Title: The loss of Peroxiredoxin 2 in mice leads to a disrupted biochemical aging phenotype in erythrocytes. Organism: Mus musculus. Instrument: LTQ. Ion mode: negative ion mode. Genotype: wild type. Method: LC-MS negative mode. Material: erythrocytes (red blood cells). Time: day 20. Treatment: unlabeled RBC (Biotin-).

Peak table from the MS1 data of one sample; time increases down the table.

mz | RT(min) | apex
480.4 | 3.27 | 9.9e2
216.2 | 3.27 | 9.2e2
202.3 | 3.28 | 2.4e3
418.5 | 3.28 | 1.4e3
329.3 | 3.28 | 1.3e3
266.3 | 3.28 | 1.2e3
540.3 | 3.29 | 1.1e3
308.6 | 3.29 | 9.8e2
252.3 | 3.29 | 1.2e3
372.6 | 3.30 | 1.7e3
240.2 | 3.30 | 1.4e3
555.2 | 3.30 | 1.2e3
502.5 | 3.30 | 1.1e3
456.8 | 3.31 | 1.3e3
370.8 | 3.31 | 9.7e2
373.1 | 3.32 | 2.3e3
520.4 | 3.32 | 1.0e3
339.3 | 3.32 | 9.9e2
419.7 | 3.32 | 9.7e2
481.3 | 3.32 | 9.3e2
476.5 | 3.32 | 9.1e2
735.5 | 3.33 | 2.0e3
243.1 | 3.33 | 5.3e3
244.9 | 3.33 | 3.9e3
360.9 | 3.33 | 1.4e3
518.4 | 3.33 | 1.2e3
526.2 | 3.33 | 1.0e3
455.9 | 3.33 | 9.8e2
479.5 | 3.33 | 9.3e2
416.9 | 3.34 | 1.6e3
338.6 | 3.34 | 1.2e3
266.9 | 3.35 | 1.5e3
412.7 | 3.35 | 1.1e3
366.7 | 3.35 | 1.1e3
208.1 | 3.36 | 5.2e3
209.1 | 3.36 | 2.1e3
540.8 | 3.36 | 1.3e3
478.8 | 3.37 | 1.2e3
326.7 | 3.37 | 1.1e3
442.4 | 3.37 | 1.1e3
252.0 | 3.38 | 8.6e3
410.9 | 3.38 | 9.4e2
302.5 | 3.38 | 9.2e2
142.3 | 3.39 | 4.1e3
396.5 | 3.39 | 1.5e3
286.7 | 3.39 | 1.4e3
418.8 | 3.39 | 1.2e3
268.5 | 3.39 | 1.4e3
267.3 | 3.39 | 1.3e3
434.4 | 3.39 | 1.0e3
392.4 | 3.39 | 1.0e3
272.8 | 3.40 | 1.7e3
266.5 | 3.41 | 1.4e3
439.9 | 3.41 | 1.1e3
363.8 | 3.41 | 9.5e2
296.5 | 3.41 | 9.5e2
409.9 | 3.41 | 9.1e2
313.3 | 3.42 | 2.7e3
188.2 | 3.42 | 1.6e3
328.4 | 3.42 | 1.6e3
258.4 | 3.42 | 1.4e3
303.4 | 3.42 | 9.2e2
204.3 | 3.43 | 1.2e3
459.9 | 3.43 | 1.1e3
315.2 | 3.43 | 1.3e3
286.5 | 3.44 | 1.3e3
342.8 | 3.44 | 1.1e3
514.7 | 3.44 | 1.1e3
309.0 | 3.44 | 1.0e3
272.4 | 3.44 | 9.6e2
432.2 | 3.45 | 6.5e3
329.3 | 3.45 | 1.0e3
451.7 | 3.45 | 1.0e3
362.9 | 3.45 | 9.4e2
454.2 | 3.45 | 9.4e2
617.3 | 3.45 | 9.1e2
372.9 | 3.46 | 2.2e3
225.1 | 3.46 | 1.8e3
224.1 | 3.46 | 1.4e3
240.2 | 3.46 | 1.3e3
250.2 | 3.46 | 1.2e3
412.3 | 3.46 | 9.7e2
394.8 | 3.46 | 9.1e2
396.8 | 3.46 | 1.2e3
478.0 | 3.46 | 9.6e2
345.6 | 3.46 | 9.5e2
385.1 | 3.46 | 9.2e2
333.8 | 3.47 | 1.9e3
479.9 | 3.47 | 1.1e3
409.2 | 3.47 | 9.4e2
154.2 | 3.48 | 2.2e3
418.2 | 3.48 | 2.0e3
239.1 | 3.48 | 1.8e3
456.1 | 3.48 | 1.7e3
823.5 | 3.48 | 1.2e3
430.9 | 3.48 | 1.0e3
370.6 | 3.48 | 9.5e2
456.4 | 3.49 | 2.3e3
194.2 | 3.49 | 2.0e3
484.7 | 3.49 | 1.0e3
